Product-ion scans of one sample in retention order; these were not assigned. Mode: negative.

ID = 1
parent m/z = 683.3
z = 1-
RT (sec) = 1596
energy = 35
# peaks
353.2 : 35 / 518.1 : 100
$$$$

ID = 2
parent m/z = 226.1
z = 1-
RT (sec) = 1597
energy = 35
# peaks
162.0 : 6 / 179.0 : 31 / 180.0 : 100 / 182.1 : 10 / 208.1 : 4
$$$$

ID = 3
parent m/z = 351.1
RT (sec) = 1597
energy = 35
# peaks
179.0 : 3 / 189.1 : 13 / 291.2 : 4 / 305.0 : 100 / 320.3 : 4 / 323.3 : 4
$$$$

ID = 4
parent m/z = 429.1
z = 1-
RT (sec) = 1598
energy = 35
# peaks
164.0 : 6 / 264.0 : 11 / 382.5 : 6 / 383.1 : 100 / 385.1 : 19 / 401.0 : 4
$$$$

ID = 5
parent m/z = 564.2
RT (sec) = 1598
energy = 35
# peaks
353.2 : 14 / 399.1 : 20 / 518.2 : 100
$$$$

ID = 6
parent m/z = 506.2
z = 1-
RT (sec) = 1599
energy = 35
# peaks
161.1 : 22 / 164.2 : 6 / 178.9 : 31 / 206.1 : 3 / 236.1 : 7 / 251.0 : 5 / 262.6 : 4 / 281.0 : 4 / 322.7 : 5 / 326.1 : 58
341.0 : 100 / 343.2 : 4 / 370.0 : 5 / 416.2 : 3 / 425.4 : 3 / 433.2 : 6 / 462.0 : 4 / 487.7 : 8
$$$$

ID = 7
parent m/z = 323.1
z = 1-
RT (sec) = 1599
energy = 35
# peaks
100.9 : 20 / 113.0 : 30 / 119.0 : 8 / 125.0 : 9 / 131.0 : 7 / 143.0 : 28 / 160.9 : 100 / 167.1 : 4 / 179.0 : 17 / 203.1 : 12
221.0 : 17 / 233.1 : 84 / 235.1 : 9 / 263.2 : 5 / 275.1 : 8 / 277.1 : 34 / 293.1 : 6 / 305.1 : 49
$$$$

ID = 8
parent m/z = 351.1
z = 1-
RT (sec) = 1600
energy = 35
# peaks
189.1 : 9 / 305.1 : 100 / 320.2 : 4
$$$$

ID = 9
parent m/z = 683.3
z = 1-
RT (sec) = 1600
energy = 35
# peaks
353.3 : 34 / 518.1 : 100
$$$$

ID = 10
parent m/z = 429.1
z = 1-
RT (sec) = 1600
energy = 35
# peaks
164.1 : 4 / 264.0 : 9 / 383.1 : 100 / 385.2 : 18 / 400.9 : 7
$$$$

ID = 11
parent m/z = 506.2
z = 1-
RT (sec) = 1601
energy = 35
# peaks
161.1 : 9 / 179.0 : 34 / 221.0 : 5 / 236.1 : 6 / 262.8 : 15 / 281.0 : 14 / 304.9 : 4 / 323.0 : 5 / 326.0 : 47 / 341.1 : 100
386.3 : 3 / 459.9 : 4 / 462.2 : 7 / 470.3 : 5 / 474.9 : 7 / 487.3 : 4 / 488.3 : 3
$$$$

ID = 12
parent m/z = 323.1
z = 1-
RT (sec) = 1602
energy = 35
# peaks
100.9 : 20 / 113.0 : 35 / 118.9 : 4 / 125.0 : 7 / 130.7 : 8 / 143.0 : 29 / 161.0 : 100 / 178.9 : 22 / 203.1 : 10 / 221.0 : 14
233.1 : 63 / 235.1 : 8 / 245.1 : 6 / 263.0 : 6 / 275.1 : 7 / 277.0 : 27 / 293.1 : 7 / 305.2 : 42
$$$$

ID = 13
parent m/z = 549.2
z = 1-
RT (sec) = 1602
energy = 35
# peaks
290.9 : 4 / 383.2 : 31 / 384.1 : 18 / 387.2 : 5 / 459.2 : 3 / 503.3 : 100
$$$$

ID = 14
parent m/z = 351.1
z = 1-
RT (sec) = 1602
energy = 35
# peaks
179.0 : 4 / 189.0 : 15 / 291.1 : 3 / 305.0 : 100 / 323.1 : 4
$$$$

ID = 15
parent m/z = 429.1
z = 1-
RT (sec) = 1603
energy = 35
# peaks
164.1 : 5 / 264.1 : 9 / 383.1 : 100 / 385.2 : 17 / 401.1 : 6
$$$$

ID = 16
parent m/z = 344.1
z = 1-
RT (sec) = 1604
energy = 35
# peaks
101.0 : 3 / 112.9 : 9 / 119.0 : 8 / 143.0 : 8 / 161.1 : 10 / 164.0 : 48 / 179.0 : 100 / 181.0 : 8 / 223.0 : 4 / 300.2 : 4
$$$$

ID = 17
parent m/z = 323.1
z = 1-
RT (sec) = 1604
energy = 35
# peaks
101.0 : 20 / 112.9 : 28 / 118.8 : 6 / 131.0 : 5 / 143.1 : 26 / 161.0 : 100 / 167.1 : 4 / 179.0 : 16 / 203.1 : 14 / 215.1 : 5
221.1 : 14 / 233.1 : 71 / 235.0 : 7 / 263.0 : 8 / 275.1 : 5 / 277.2 : 28 / 293.2 : 5 / 305.2 : 44
$$$$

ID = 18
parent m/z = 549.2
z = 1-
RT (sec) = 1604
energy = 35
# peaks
341.2 : 4 / 383.1 : 13 / 384.2 : 14 / 387.2 : 3 / 503.3 : 100
$$$$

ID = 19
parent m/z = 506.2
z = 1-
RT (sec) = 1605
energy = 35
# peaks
161.0 : 41 / 163.9 : 10 / 179.0 : 44 / 262.8 : 26 / 281.1 : 9 / 308.0 : 7 / 322.8 : 14 / 325.7 : 36 / 326.4 : 23 / 340.6 : 25
341.2 : 100 / 343.7 : 10 / 415.3 : 6 / 460.1 : 12 / 462.3 : 6 / 477.4 : 7 / 487.3 : 10 / 488.3 : 7
$$$$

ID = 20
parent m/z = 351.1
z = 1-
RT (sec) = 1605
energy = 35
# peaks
143.0 : 3 / 179.1 : 3 / 189.1 : 10 / 291.2 : 4 / 305.0 : 100 / 323.1 : 4
$$$$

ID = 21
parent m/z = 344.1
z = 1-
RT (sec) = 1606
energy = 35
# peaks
100.8 : 3 / 112.9 : 5 / 119.0 : 4 / 131.0 : 3 / 143.0 : 7 / 161.0 : 9 / 164.1 : 43 / 178.9 : 100 / 180.9 : 6 / 300.1 : 3
$$$$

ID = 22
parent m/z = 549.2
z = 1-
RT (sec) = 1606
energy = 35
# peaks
383.2 : 11 / 384.1 : 12 / 387.0 : 3 / 459.2 : 4 / 503.2 : 100
$$$$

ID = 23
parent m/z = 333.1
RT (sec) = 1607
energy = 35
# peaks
160.9 : 3 / 243.1 : 9 / 287.1 : 100 / 289.2 : 3
$$$$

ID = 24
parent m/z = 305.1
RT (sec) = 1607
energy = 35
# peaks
98.9 : 15 / 101.0 : 22 / 113.0 : 22 / 125.0 : 56 / 143.0 : 100 / 153.0 : 13 / 155.1 : 15 / 160.9 : 52 / 179.0 : 19 / 185.1 : 20
197.1 : 25 / 215.0 : 50 / 231.0 : 20 / 245.0 : 49 / 259.1 : 33 / 261.0 : 28 / 275.1 : 36 / 287.2 : 50
$$$$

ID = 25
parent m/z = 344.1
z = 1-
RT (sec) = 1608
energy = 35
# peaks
113.0 : 8 / 119.0 : 4 / 143.0 : 9 / 146.9 : 3 / 161.0 : 10 / 164.0 : 47 / 179.0 : 100 / 300.3 : 4
$$$$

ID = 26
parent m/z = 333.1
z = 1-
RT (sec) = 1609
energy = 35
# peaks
125.0 : 4 / 243.1 : 4 / 287.1 : 100
$$$$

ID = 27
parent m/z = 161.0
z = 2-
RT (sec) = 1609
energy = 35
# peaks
58.8 : 19 / 71.0 : 7 / 73.0 : 16 / 83.0 : 6 / 85.0 : 18 / 87.0 : 5 / 88.9 : 6 / 96.8 : 12 / 99.0 : 10 / 100.9 : 20
103.0 : 17 / 112.9 : 67 / 115.0 : 11 / 116.9 : 16 / 129.1 : 10 / 130.9 : 100 / 133.1 : 17 / 143.0 : 41
$$$$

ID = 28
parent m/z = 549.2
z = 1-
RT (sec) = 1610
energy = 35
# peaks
298.3 : 3 / 370.1 : 23 / 384.2 : 9 / 385.2 : 43 / 387.4 : 5 / 388.2 : 14 / 459.5 : 6 / 460.3 : 17 / 490.1 : 6 / 503.2 : 5
504.3 : 100 / 532.4 : 10
$$$$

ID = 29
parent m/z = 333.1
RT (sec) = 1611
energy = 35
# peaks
209.1 : 3 / 287.1 : 100
$$$$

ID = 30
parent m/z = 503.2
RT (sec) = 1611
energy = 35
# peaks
142.9 : 7 / 161.0 : 27 / 178.9 : 24 / 221.1 : 32 / 263.1 : 12 / 280.7 : 14 / 281.3 : 8 / 305.0 : 15 / 323.2 : 100 / 341.2 : 33
413.2 : 6 / 431.4 : 9 / 442.2 : 5 / 461.2 : 6 / 467.1 : 7 / 483.2 : 6 / 485.3 : 13 / 493.9 : 9
$$$$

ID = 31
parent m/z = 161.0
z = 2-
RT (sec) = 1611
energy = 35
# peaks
58.9 : 9 / 70.9 : 4 / 73.0 : 19 / 74.8 : 22 / 85.2 : 39 / 89.0 : 10 / 93.1 : 16 / 97.0 : 61 / 99.0 : 21 / 100.9 : 28
102.6 : 11 / 113.0 : 100 / 117.2 : 16 / 124.8 : 21 / 128.9 : 17 / 131.0 : 52 / 133.1 : 22 / 142.9 : 84
$$$$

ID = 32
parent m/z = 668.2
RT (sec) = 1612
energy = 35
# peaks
204.9 : 3 / 278.2 : 4 / 326.1 : 18 / 503.2 : 100 / 573.1 : 3 / 578.4 : 6 / 622.2 : 3 / 650.4 : 4
$$$$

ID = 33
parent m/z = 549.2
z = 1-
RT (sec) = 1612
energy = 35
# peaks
291.9 : 3 / 370.2 : 35 / 383.5 : 3 / 384.2 : 6 / 385.1 : 21 / 387.7 : 7 / 388.4 : 7 / 459.6 : 3 / 460.2 : 23 / 490.2 : 7
503.3 : 16 / 504.3 : 100 / 505.8 : 3 / 514.3 : 5 / 520.2 : 4 / 529.9 : 4 / 532.3 : 6
$$$$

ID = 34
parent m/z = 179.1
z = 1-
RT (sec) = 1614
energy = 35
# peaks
58.1 : 7 / 90.1 : 73 / 102.0 : 11 / 104.0 : 8 / 109.1 : 19 / 114.1 : 11 / 116.0 : 9 / 118.1 : 9 / 119.1 : 30 / 119.9 : 22
121.1 : 10 / 131.0 : 7 / 136.1 : 49 / 138.0 : 12 / 144.1 : 100 / 150.0 : 24 / 162.0 : 34 / 164.9 : 18
$$$$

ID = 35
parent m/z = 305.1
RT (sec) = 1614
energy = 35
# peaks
100.9 : 16 / 112.9 : 43 / 125.0 : 70 / 127.1 : 30 / 143.0 : 100 / 161.0 : 44 / 179.0 : 67 / 185.0 : 40 / 197.1 : 28 / 214.9 : 69
233.1 : 18 / 245.1 : 34 / 259.2 : 47 / 261.3 : 30 / 274.4 : 17 / 275.1 : 32 / 277.1 : 23 / 287.0 : 72
$$$$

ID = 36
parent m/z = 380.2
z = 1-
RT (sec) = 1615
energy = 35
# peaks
146.0 : 29 / 217.9 : 4 / 263.2 : 8 / 289.1 : 6 / 290.1 : 13 / 308.2 : 100 / 319.4 : 3 / 336.2 : 4 / 362.3 : 64
$$$$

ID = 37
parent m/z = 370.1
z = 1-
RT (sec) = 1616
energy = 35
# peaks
323.1 : 40 / 324.1 : 100
$$$$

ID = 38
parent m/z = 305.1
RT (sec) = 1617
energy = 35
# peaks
96.9 : 8 / 100.9 : 23 / 113.0 : 34 / 124.9 : 40 / 126.8 : 16 / 142.9 : 100 / 155.0 : 9 / 161.0 : 39 / 179.0 : 30 / 197.0 : 25
215.0 : 49 / 230.9 : 9 / 245.1 : 32 / 259.0 : 39 / 274.4 : 8 / 275.2 : 25 / 277.1 : 12 / 287.2 : 60
$$$$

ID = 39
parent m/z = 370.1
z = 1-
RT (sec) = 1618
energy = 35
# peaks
323.1 : 18 / 324.1 : 100
$$$$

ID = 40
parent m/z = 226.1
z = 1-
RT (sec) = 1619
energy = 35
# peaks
179.1 : 25 / 180.0 : 100 / 182.0 : 8
$$$$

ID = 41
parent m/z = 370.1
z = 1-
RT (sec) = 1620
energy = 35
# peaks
323.2 : 25 / 324.1 : 100
$$$$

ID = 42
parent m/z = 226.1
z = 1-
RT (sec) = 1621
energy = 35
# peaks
162.0 : 3 / 178.9 : 23 / 180.0 : 100 / 182.1 : 13
$$$$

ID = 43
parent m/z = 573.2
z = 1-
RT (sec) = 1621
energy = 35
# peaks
527.3 : 100
$$$$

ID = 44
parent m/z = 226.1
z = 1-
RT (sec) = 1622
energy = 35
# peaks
178.9 : 16 / 179.9 : 100 / 182.1 : 14
$$$$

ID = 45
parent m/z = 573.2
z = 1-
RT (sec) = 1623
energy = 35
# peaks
527.3 : 100
$$$$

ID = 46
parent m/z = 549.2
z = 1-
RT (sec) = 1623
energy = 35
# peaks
298.0 : 5 / 307.1 : 4 / 310.4 : 3 / 344.3 : 4 / 345.3 : 3 / 370.2 : 46 / 388.2 : 4 / 409.3 : 3 / 446.1 : 5 / 460.1 : 24
490.2 : 14 / 503.7 : 35 / 504.3 : 100 / 530.5 : 5 / 532.2 : 21
$$$$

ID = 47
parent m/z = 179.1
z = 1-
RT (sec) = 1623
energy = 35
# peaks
59.7 : 8 / 72.1 : 6 / 102.1 : 12 / 112.8 : 8 / 114.1 : 16 / 116.1 : 5 / 118.6 : 15 / 124.1 : 13 / 126.0 : 8 / 130.9 : 12
132.0 : 45 / 135.0 : 8 / 136.1 : 45 / 137.0 : 6 / 144.2 : 10 / 148.7 : 7 / 150.0 : 13 / 162.0 : 100
$$$$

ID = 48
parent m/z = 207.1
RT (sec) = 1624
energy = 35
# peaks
74.8 : 5 / 85.0 : 3 / 117.0 : 3 / 120.1 : 3 / 122.6 : 3 / 129.0 : 22 / 130.6 : 4 / 133.0 : 7 / 145.0 : 15 / 149.0 : 7
160.1 : 19 / 161.0 : 33 / 163.0 : 100 / 174.3 : 4 / 179.0 : 18 / 189.1 : 17 / 207.0 : 4
$$$$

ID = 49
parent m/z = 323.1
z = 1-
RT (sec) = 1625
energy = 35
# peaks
100.9 : 21 / 113.0 : 33 / 119.0 : 5 / 125.1 : 6 / 130.9 : 7 / 142.9 : 28 / 155.0 : 5 / 160.9 : 100 / 179.0 : 17 / 203.1 : 11
221.1 : 16 / 233.0 : 82 / 235.1 : 9 / 263.0 : 8 / 275.2 : 7 / 277.1 : 29 / 293.2 : 8 / 305.2 : 44
$$$$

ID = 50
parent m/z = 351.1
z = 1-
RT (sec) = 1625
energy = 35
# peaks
143.1 : 4 / 178.9 : 3 / 189.0 : 9 / 305.0 : 100 / 323.2 : 3
$$$$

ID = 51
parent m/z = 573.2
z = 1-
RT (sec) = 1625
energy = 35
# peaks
527.3 : 100 / 555.3 : 3
$$$$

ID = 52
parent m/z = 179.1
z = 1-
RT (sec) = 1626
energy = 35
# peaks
88.9 : 63 / 89.9 : 21 / 101.8 : 12 / 107.1 : 6 / 107.8 : 14 / 119.0 : 36 / 119.9 : 59 / 124.1 : 12 / 132.0 : 53 / 136.1 : 84
137.0 : 39 / 144.2 : 100 / 149.9 : 42 / 152.1 : 86 / 162.0 : 83 / 163.1 : 9
$$$$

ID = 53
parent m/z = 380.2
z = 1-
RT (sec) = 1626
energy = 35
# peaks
146.0 : 57 / 200.0 : 10 / 218.1 : 3 / 263.2 : 6 / 289.1 : 7 / 290.2 : 19 / 308.2 : 88 / 320.2 : 4 / 362.2 : 100
$$$$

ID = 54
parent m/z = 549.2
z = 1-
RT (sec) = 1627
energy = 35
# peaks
503.3 : 100
$$$$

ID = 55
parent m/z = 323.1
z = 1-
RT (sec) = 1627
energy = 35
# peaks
100.9 : 25 / 113.0 : 26 / 118.9 : 7 / 125.0 : 7 / 130.9 : 7 / 143.0 : 28 / 160.9 : 100 / 178.9 : 18 / 203.1 : 10 / 215.1 : 7
221.0 : 16 / 233.1 : 65 / 235.0 : 7 / 263.2 : 7 / 275.0 : 8 / 277.2 : 35 / 293.1 : 6 / 305.1 : 35
$$$$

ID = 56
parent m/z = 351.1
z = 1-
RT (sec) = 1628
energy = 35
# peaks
189.0 : 11 / 305.1 : 100 / 323.2 : 5
$$$$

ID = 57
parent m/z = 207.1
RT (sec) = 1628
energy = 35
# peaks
75.1 : 13 / 85.1 : 41 / 100.9 : 7 / 105.0 : 6 / 112.9 : 6 / 129.0 : 68 / 142.1 : 11 / 143.1 : 16 / 145.3 : 6 / 161.0 : 82
163.1 : 100 / 165.0 : 13 / 166.0 : 6 / 174.2 : 16 / 177.3 : 11 / 178.7 : 17 / 189.1 : 16 / 192.1 : 13
$$$$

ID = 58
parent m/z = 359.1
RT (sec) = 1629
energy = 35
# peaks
153.1 : 22 / 179.1 : 100 / 191.0 : 13 / 196.0 : 12 / 197.2 : 13 / 213.1 : 11 / 223.1 : 16 / 261.3 : 10 / 263.1 : 25 / 269.2 : 17
286.2 : 13 / 287.3 : 12 / 297.1 : 14 / 313.2 : 24 / 315.1 : 26 / 317.3 : 11 / 323.3 : 33 / 341.2 : 40
$$$$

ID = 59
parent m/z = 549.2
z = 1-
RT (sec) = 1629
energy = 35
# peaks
503.3 : 100 / 531.1 : 3
$$$$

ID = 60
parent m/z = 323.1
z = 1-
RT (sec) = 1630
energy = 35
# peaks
100.8 : 18 / 113.0 : 24 / 119.0 : 5 / 125.1 : 6 / 130.9 : 6 / 143.0 : 22 / 161.0 : 100 / 167.0 : 5 / 179.0 : 11 / 203.0 : 16
215.0 : 5 / 221.1 : 13 / 233.1 : 79 / 235.2 : 6 / 263.2 : 6 / 277.1 : 32 / 293.1 : 6 / 305.1 : 47
$$$$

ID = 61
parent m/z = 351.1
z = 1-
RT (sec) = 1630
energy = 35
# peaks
179.0 : 4 / 189.0 : 7 / 291.2 : 3 / 305.1 : 100 / 323.2 : 3
$$$$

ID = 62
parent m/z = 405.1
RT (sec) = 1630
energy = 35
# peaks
163.0 : 19 / 180.7 : 15 / 225.1 : 65 / 243.1 : 15 / 247.3 : 18 / 261.3 : 13 / 299.1 : 51 / 307.2 : 26 / 309.0 : 44 / 313.3 : 17
330.9 : 18 / 332.4 : 28 / 345.0 : 16 / 359.2 : 100 / 361.3 : 15 / 375.4 : 16 / 377.1 : 22 / 385.3 : 16
$$$$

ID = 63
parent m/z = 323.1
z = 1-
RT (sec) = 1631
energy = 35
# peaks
100.9 : 18 / 113.0 : 33 / 114.0 : 26 / 143.0 : 16 / 144.0 : 35 / 161.0 : 69 / 162.0 : 92 / 171.9 : 13 / 179.1 : 32 / 204.1 : 19
221.0 : 24 / 222.0 : 28 / 234.1 : 81 / 262.2 : 13 / 276.3 : 13 / 278.0 : 89 / 280.1 : 49 / 306.2 : 100
$$$$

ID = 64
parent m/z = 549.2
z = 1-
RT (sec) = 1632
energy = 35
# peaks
503.3 : 100
$$$$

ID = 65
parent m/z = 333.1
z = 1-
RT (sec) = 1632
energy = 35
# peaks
161.0 : 5 / 209.0 : 3 / 287.0 : 100
$$$$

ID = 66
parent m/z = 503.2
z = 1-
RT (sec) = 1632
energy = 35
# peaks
161.0 : 35 / 178.9 : 38 / 221.0 : 38 / 262.9 : 17 / 280.9 : 7 / 323.1 : 100 / 341.0 : 57 / 351.4 : 5 / 353.4 : 7 / 382.9 : 8
407.0 : 9 / 411.2 : 10 / 420.1 : 5 / 424.6 : 6 / 437.3 : 5 / 443.2 : 8 / 457.1 : 30 / 485.1 : 30
$$$$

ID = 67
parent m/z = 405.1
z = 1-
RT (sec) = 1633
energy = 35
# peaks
196.1 : 17 / 225.1 : 100 / 243.1 : 64 / 285.1 : 20 / 299.3 : 17 / 301.3 : 26 / 307.3 : 20 / 309.0 : 39 / 313.2 : 40 / 315.2 : 85
317.0 : 17 / 343.2 : 30 / 359.0 : 67 / 361.1 : 57 / 363.1 : 18 / 369.3 : 22 / 385.3 : 23 / 387.1 : 30
$$$$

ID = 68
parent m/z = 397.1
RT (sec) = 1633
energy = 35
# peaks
307.0 : 10 / 323.1 : 100 / 351.1 : 90 / 369.0 : 6 / 379.2 : 4
$$$$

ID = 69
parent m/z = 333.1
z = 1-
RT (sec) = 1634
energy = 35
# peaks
287.1 : 100
$$$$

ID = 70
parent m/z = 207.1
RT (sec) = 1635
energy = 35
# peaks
74.9 : 11 / 85.0 : 10 / 100.8 : 9 / 110.8 : 8 / 119.2 : 3 / 128.8 : 27 / 135.0 : 16 / 137.0 : 14 / 143.0 : 44 / 144.8 : 14
159.7 : 5 / 160.9 : 100 / 162.9 : 40 / 164.9 : 12 / 175.0 : 7 / 179.0 : 23 / 189.0 : 13 / 190.1 : 4
$$$$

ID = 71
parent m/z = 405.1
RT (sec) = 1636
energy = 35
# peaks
124.7 : 10 / 178.9 : 7 / 207.1 : 7 / 211.1 : 9 / 223.1 : 13 / 225.2 : 100 / 243.3 : 16 / 272.6 : 16 / 284.2 : 12 / 291.3 : 12
315.1 : 18 / 359.2 : 64 / 360.2 : 10 / 361.1 : 26 / 367.1 : 19 / 378.2 : 23 / 386.1 : 11 / 387.0 : 38
$$$$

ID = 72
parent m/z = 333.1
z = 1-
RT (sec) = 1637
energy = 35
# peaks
287.0 : 100
$$$$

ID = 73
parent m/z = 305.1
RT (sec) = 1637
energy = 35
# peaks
100.9 : 23 / 113.0 : 33 / 124.9 : 34 / 126.9 : 16 / 143.0 : 100 / 157.0 : 15 / 161.0 : 39 / 167.1 : 17 / 178.9 : 60 / 185.1 : 12
197.2 : 23 / 215.1 : 58 / 227.1 : 13 / 231.2 : 16 / 245.0 : 41 / 259.1 : 35 / 275.1 : 29 / 287.1 : 74
$$$$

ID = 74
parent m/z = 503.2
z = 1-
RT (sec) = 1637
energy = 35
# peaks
161.1 : 28 / 163.0 : 11 / 179.1 : 25 / 221.1 : 22 / 262.9 : 9 / 280.8 : 13 / 323.2 : 100 / 341.1 : 36 / 383.1 : 6 / 407.0 : 8
413.1 : 13 / 441.3 : 5 / 443.2 : 7 / 457.2 : 9 / 459.1 : 7 / 467.3 : 5 / 484.8 : 14 / 494.1 : 7
$$$$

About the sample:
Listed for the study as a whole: food metagenome, blank sample
Instrument: LTQ-FT (Thermo Fisher Scientific)
Sample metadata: organism: food metagenome; food: Honey
Dataset: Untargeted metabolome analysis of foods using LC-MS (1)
